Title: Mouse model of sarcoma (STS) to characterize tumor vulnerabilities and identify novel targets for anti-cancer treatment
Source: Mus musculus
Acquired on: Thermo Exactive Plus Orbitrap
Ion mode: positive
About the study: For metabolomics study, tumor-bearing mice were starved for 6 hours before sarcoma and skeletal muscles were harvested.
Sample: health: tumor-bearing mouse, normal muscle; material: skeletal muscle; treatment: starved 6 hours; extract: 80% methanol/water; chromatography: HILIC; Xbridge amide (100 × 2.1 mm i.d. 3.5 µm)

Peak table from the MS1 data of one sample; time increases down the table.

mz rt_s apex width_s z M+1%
329.159 475 4.2e5 9 - -
231.170 475 1.5e5 6 - -
241.011 475 8.3e4 10 - -
144.139 475 6.3e4 9 - -
100.112 477 3.1e5 10 - -
348.134 477 2.2e5 6 - -
191.103 477 2.0e5 6 - -
166.054 477 1.3e5 8 - -
429.088 477 9.3e4 5 - -
654.070 477 8.0e4 3 - -
189.124 477 7.2e4 6 - -
429.071 477 6.9e4 5 - -
112.087 477 5.6e4 11 - -
259.108 478 4.1e5 6 - -
184.074 478 4.0e5 6 - -
151.048 478 3.7e5 7 - -
296.066 478 3.5e5 6 - -
152.032 478 2.7e5 6 - -
331.093 478 2.4e5 6 - -
125.000 478 2.3e5 6 - -
315.115 478 2.0e5 6 - -
185.033 478 2.0e5 6 - -
210.073 478 1.5e5 8 - -
535.165 478 1.3e5 5 - -
455.192 478 1.2e5 3 - -
606.157 478 1.2e5 7 - -
293.146 478 1.2e5 6 - -
761.588 478 1.1e5 32 - -
112.039 478 1.1e5 6 - -
136.022 478 9.9e4 68 - -
171.077 478 9.5e4 5 - -
132.138 478 8.8e4 11 - -
85.041 478 8.4e4 6 - -
104.072 478 8.1e4 12 - -
574.106 478 7.6e4 6 - -
781.842 478 7.0e4 5 - -
227.139 478 6.4e4 9 - -
413.092 478 6.1e4 5 - -
208.134 478 5.9e4 9 - -
95.013 478 5.7e4 6 - -
220.071 478 3.1e4 14 - -
178.036 478 2.7e4 8 - -
291.130 479 2.7e5 6 - -
229.067 479 2.7e5 6 - -
185.024 479 1.8e5 7 - -
86.097 479 1.4e5 43 - -
226.050 479 1.3e5 7 - -
283.000 479 9.1e4 9 - -
116.107 479 9.0e4 12 - -
203.034 479 8.9e4 7 - -
267.023 479 8.9e4 7 - -
221.186 479 8.8e4 6 - -
288.096 479 8.2e4 4 - -
261.102 479 7.6e4 5 - -
104.121 479 6.6e4 6 - -
593.416 479 6.4e4 5 - -
366.080 480 3.3e5 7 - -
252.145 480 2.7e5 13 - -
190.119 480 1.9e5 6 - -
147.096 480 1.1e5 6 - -
191.041 480 6.4e4 6 - -
85.052 480 5.0e4 6 - -
104.111 481 4.6e5 13 - -
238.045 481 4.0e5 6 - -
104.112 481 1.8e5 13 - -
87.044 481 1.2e5 8 - -
104.115 481 1.0e5 13 - -
369.213 481 9.6e4 5 - -
147.115 481 8.3e4 5 - -
87.055 482 2.6e5 10 - -
70.065 482 2.2e5 5 - -
174.149 482 2.1e5 6 - -
385.129 482 1.6e5 7 - -
116.034 482 1.4e5 7 - -
163.071 482 1.0e5 6 - -
155.043 482 9.3e4 13 - -
391.159 482 7.8e4 4 - -
74.024 482 5.4e4 6 - -
393.091 482 5.4e4 7 - -
232.129 482 5.0e4 8 - -
116.071 484 4.5e5 6 1 6
115.087 484 3.7e5 7 - -
114.055 484 2.7e5 7 - -
177.101 484 2.2e5 6 - -
389.133 484 1.9e5 8 - -
177.958 484 1.1e5 18 - -
524.150 484 8.9e4 6 - -
402.056 484 8.6e4 13 - -
307.173 484 5.6e4 6 - -
182.115 485 4.0e5 7 - -
319.259 485 2.4e5 5 - -
214.059 485 1.4e5 7 - -
141.066 485 1.4e5 7 - -
351.199 485 1.2e5 5 - -
239.099 485 1.2e5 6 - -
164.008 485 1.2e5 18 - -
145.050 485 1.2e5 9 - -
163.060 485 1.2e5 9 - -
86.060 485 9.4e4 17 - -
83.049 485 7.5e4 6 - -
203.007 485 7.0e4 14 - -
329.005 485 6.8e4 26 - -
277.212 485 6.5e4 5 - -
158.093 485 5.9e4 6 - -
172.153 485 5.8e4 28 - -
490.074 485 5.3e4 10 - -
129.055 485 5.2e4 4 - -
448.166 485 2.7e4 7 - -
98.060 485 2.6e4 6 - -
283.046 485 2.0e4 10 - -
325.113 486 4.2e5 6 - -
435.161 486 1.3e5 5 - -
183.086 486 1.2e5 6 - -
371.037 486 1.1e5 29 - -
164.092 486 8.2e4 5 - -
335.064 486 6.9e4 10 - -
228.232 486 6.8e4 26 - -
149.024 487 1.8e5 67 - -
401.215 487 1.3e5 7 - -
323.145 487 1.3e5 6 - -
342.140 487 9.4e4 5 - -
218.125 487 8.2e4 5 - -
222.002 487 7.0e4 19 - -
179.991 487 6.9e4 15 - -
386.240 487 6.2e4 5 - -
195.969 487 6.1e4 7 - -
159.114 487 5.5e4 9 - -
111.044 487 4.5e4 4 - -
90.526 487 3.6e4 10 - -
430.041 487 2.6e4 10 - -
365.106 489 1.8e5 10 - -
82.998 489 8.2e4 42 - -
161.980 489 5.0e4 7 - -
91.054 489 4.2e4 28 - -
132.084 490 1.0e5 16 - -
249.156 490 9.2e4 10 - -
213.124 490 7.0e4 6 - -
358.594 490 6.6e4 5 - -
132.093 490 5.4e4 10 - -
118.098 490 4.2e4 9 - -
243.074 490 2.8e4 18 - -
370.053 490 2.6e4 14 - -
128.018 490 2.4e4 28 - -
782.569 490 2.3e4 20 - -
120.966 490 2.3e4 13 - -
166.086 490 2.1e4 14 - -
208.170 490 2.1e4 11 - -
132.072 491 3.5e5 6 - -
190.119 491 3.2e5 6 - -
187.001 491 6.3e4 30 - -
132.060 491 4.8e4 13 - -
370.119 491 3.5e4 5 - -
298.993 491 3.3e4 11 - -
147.113 491 3.2e4 8 - -
296.145 491 3.1e4 14 - -
381.080 491 3.0e4 5 - -
210.097 491 2.5e4 6 - -
806.569 491 2.3e4 15 - -
208.134 491 2.2e4 13 - -
118.123 491 2.2e4 14 - -
293.085 491 2.2e4 7 - -
127.026 491 2.1e4 20 - -
120.081 491 2.1e4 14 - -
263.062 492 4.2e5 6 1 16
132.072 492 3.2e5 13 - -
279.039 492 3.1e5 6 - -
383.116 492 2.9e5 5 - -
247.094 492 2.6e5 9 1 10
244.067 492 2.2e5 6 - -
134.081 492 2.0e5 14 - -
219.027 492 1.2e5 5 - -
170.096 492 1.2e5 20 - -
146.093 492 9.9e4 14 - -
301.017 492 9.8e4 7 - -
260.045 492 9.8e4 7 - -
160.097 492 9.6e4 15 - -
399.081 492 8.1e4 5 - -
122.081 492 7.8e4 13 - -
125.000 492 7.4e4 14 - -
127.123 492 7.4e4 18 - -
279.048 492 6.7e4 5 - -
219.018 492 6.3e4 5 - -
185.071 492 5.9e4 18 - -
237.028 492 5.8e4 6 - -
132.085 492 5.7e4 10 - -
834.600 492 5.1e4 22 1 50
172.072 492 4.6e4 6 - -
316.995 492 4.5e4 7 - -
285.156 492 4.2e4 6 - -
734.570 492 4.1e4 15 1 53
246.170 492 4.0e4 19 - -
102.066 492 3.9e4 22 - -
215.017 492 3.7e4 5 - -
298.097 492 3.7e4 11 - -
206.114 492 3.7e4 5 - -
297.050 492 3.5e4 5 - -
246.065 492 3.4e4 5 - -
398.994 492 3.3e4 5 - -
138.055 492 3.2e4 14 - -
178.036 492 3.1e4 15 - -
175.108 492 2.9e4 11 - -
392.288 492 2.8e4 26 - -
148.074 492 2.8e4 6 - -
233.067 492 2.6e4 15 - -
283.150 492 2.4e4 13 - -
253.148 492 2.3e4 11 - -
147.022 492 2.2e4 6 - -
192.069 492 2.1e4 10 - -
260.186 492 2.0e4 13 - -
133.074 493 4.8e5 14 1 6
229.119 493 3.1e5 6 - -
132.082 493 2.7e5 15 - -
83.060 493 1.6e5 13 - -
95.060 493 1.3e5 11 - -
180.087 493 1.2e5 6 - -
288.203 493 1.2e5 11 1 16
213.098 493 1.1e5 6 - -
157.074 493 9.8e4 14 - -
195.121 493 6.0e4 17 - -
286.140 493 5.8e4 8 - -
310.177 493 5.0e4 6 - -
262.051 493 4.7e4 11 - -
367.140 493 4.2e4 10 - -
89.079 493 2.9e4 48 - -
170.086 493 2.5e4 6 - -
323.012 493 2.4e4 6 - -
758.569 493 2.4e4 10 - -
137.066 493 2.4e4 6 - -
354.285 493 2.4e4 18 - -
170.100 493 2.4e4 8 - -
531.137 493 2.3e4 5 - -
273.120 493 2.3e4 11 - -
74.071 493 2.2e4 13 - -
144.066 493 2.0e4 13 - -
299.172 495 3.0e5 6 1 13
266.124 495 1.6e5 8 - -
292.083 495 1.1e5 6 - -
170.072 495 1.1e5 20 - -
329.159 495 8.5e4 13 - -
315.143 495 8.0e4 13 - -
327.009 495 5.8e4 20 - -
204.087 495 4.7e4 13 - -
88.022 495 4.3e4 14 - -
249.064 495 3.9e4 11 - -
308.057 495 3.7e4 5 - -
150.090 495 3.2e4 8 - -
331.112 495 2.9e4 6 - -
142.086 495 2.7e4 11 - -
399.347 495 2.7e4 20 - -
175.119 495 2.6e4 13 - -
450.020 495 2.6e4 16 - -
257.125 495 2.6e4 7 - -
288.120 495 2.3e4 10 - -
173.104 495 2.0e4 11 - -
309.130 496 1.9e5 10 1 11
143.036 496 1.4e5 16 1 10
178.059 496 1.3e5 15 - -
152.048 496 1.2e5 17 - -
252.108 496 7.7e4 7 - -
117.102 496 5.9e4 14 - -
259.104 496 5.1e4 8 - -
578.417 496 2.6e4 11 - -
222.113 496 2.5e4 13 - -
177.007 496 2.0e4 8 - -
142.948 497 6.7e4 11 - -
119.019 497 5.2e4 11 - -
128.082 497 4.5e4 15 - -
198.986 497 3.1e4 14 - -
166.055 497 3.0e4 11 - -
96.044 497 2.6e4 20 - -
301.151 497 2.6e4 5 - -
158.013 499 3.9e5 14 - -
206.056 499 3.6e5 15 1 7
119.090 499 2.3e5 19 - -
116.986 499 1.8e5 18 - -
435.161 499 1.1e5 7 - -
100.024 499 7.7e4 10 - -
222.030 499 7.5e4 15 - -
160.046 499 7.4e4 9 - -
304.162 499 7.3e4 5 - -
154.045 499 4.1e4 15 - -
165.114 499 3.3e4 14 - -
154.942 499 3.1e4 11 - -
197.104 499 2.5e4 5 - -
147.064 499 2.5e4 13 - -
94.045 499 2.4e4 9 - -
170.033 499 2.3e4 9 - -
183.062 499 2.1e4 14 - -
351.159 500 3.3e5 9 1 15
184.090 500 1.8e5 13 - -
120.102 500 1.4e5 12 - -
116.082 500 8.2e4 10 - -
349.100 500 6.8e4 13 - -
145.076 500 3.5e4 48 - -
145.134 500 3.1e4 9 - -
85.076 500 2.8e4 11 - -
371.316 500 2.4e4 20 - -
126.092 501 1.7e5 11 - -
143.118 501 1.6e5 12 - -
236.150 501 9.9e4 27 - -
384.151 501 6.9e4 5 - -
285.156 501 6.0e4 4 - -
102.009 501 2.4e4 6 - -
85.065 501 2.1e4 11 - -
115.095 501 2.0e4 14 - -
180.077 502 2.5e5 7 - -
93.045 502 2.1e5 5 - -
475.203 502 1.7e5 5 - -
410.180 502 1.5e5 5 - -
114.061 502 1.4e5 5 - -
138.066 502 9.4e4 7 - -
187.127 502 9.1e4 70 - -
111.068 502 6.1e4 8 - -
213.160 502 3.9e4 27 - -
164.082 504 2.6e5 7 - -
253.096 504 2.6e5 6 - -
489.220 504 2.2e5 6 - -
152.082 504 2.0e5 6 - -
336.140 504 9.4e4 7 - -
438.211 504 9.3e4 11 - -
299.127 504 8.6e4 62 - -
166.098 504 8.6e4 8 - -
128.045 504 6.9e4 34 - -
111.055 504 6.3e4 24 - -
81.043 504 5.2e4 8 - -
161.572 504 3.8e4 6 - -
200.023 504 2.8e4 45 - -
156.150 504 2.3e4 23 - -
72.044 504 2.2e4 8 - -
124.087 505 4.7e5 11 1 6
424.196 505 4.6e5 9 1 18
95.061 505 4.0e5 5 1 11
95.059 505 3.2e5 5 1 13
323.120 505 3.2e5 7 - -
245.106 505 2.5e5 6 - -
96.068 505 2.5e5 8 1 7
180.114 505 2.4e5 6 - -
177.168 505 2.1e5 12 - -
589.176 505 1.5e5 7 - -
279.077 505 1.4e5 6 - -
97.076 505 1.3e5 3 - -
149.047 505 1.3e5 5 - -
81.044 505 1.2e5 6 - -
213.101 505 1.2e5 6 - -
82.052 505 8.7e4 8 - -
171.090 505 7.3e4 9 - -
94.052 505 2.5e4 5 - -
96.067 506 4.8e5 6 1 4
252.114 506 4.0e5 6 - -
260.103 506 4.0e5 6 - -
194.093 506 2.9e5 7 - -
503.236 506 2.7e5 7 1 25
255.145 506 2.2e5 8 - -
372.199 506 2.0e5 8 - -
339.098 506 1.9e5 7 - -
358.208 506 1.7e5 7 - -
501.160 506 1.4e5 7 - -
150.103 506 1.2e5 7 - -
152.567 506 1.1e5 7 - -
112.555 506 1.0e5 7 - -
179.130 506 1.0e5 7 - -
223.119 506 1.0e5 7 - -
158.053 506 9.2e4 7 - -
687.470 506 8.9e4 7 - -
125.071 506 8.8e4 11 - -
143.082 506 8.3e4 34 - -
304.126 506 7.9e4 8 - -
668.159 506 6.0e4 5 - -
382.149 506 3.7e4 6 - -
71.070 506 2.2e4 12 - -
373.153 507 1.4e5 5 - -
79.021 507 8.6e4 32 - -
285.094 507 8.5e4 11 - -
260.197 507 7.7e4 16 - -
745.300 507 6.4e4 5 - -
377.054 507 5.1e4 7 - -
85.028 508 2.2e5 7 - -
241.090 508 2.1e5 7 - -
487.166 508 2.1e5 6 - -
527.159 508 1.5e5 7 - -
97.029 508 1.5e5 8 - -
233.150 508 1.4e5 6 - -
199.181 508 1.4e5 68 - -
145.050 508 1.3e5 7 - -
219.134 508 1.1e5 9 - -
505.177 508 1.0e5 5 - -
163.060 508 6.5e4 5 - -
113.107 508 4.3e4 46 - -
138.600 508 3.7e4 5 - -
74.097 509 2.1e5 55 - -
274.188 509 2.0e5 7 - -
318.203 509 9.9e4 6 - -
132.071 509 9.1e4 5 - -
125.108 509 8.2e4 9 - -
482.199 509 7.4e4 6 - -
261.156 509 6.6e4 5 - -
297.087 509 5.1e4 6 - -
114.055 509 4.9e4 8 - -
313.144 509 4.2e4 27 - -
85.076 509 3.5e4 27 - -
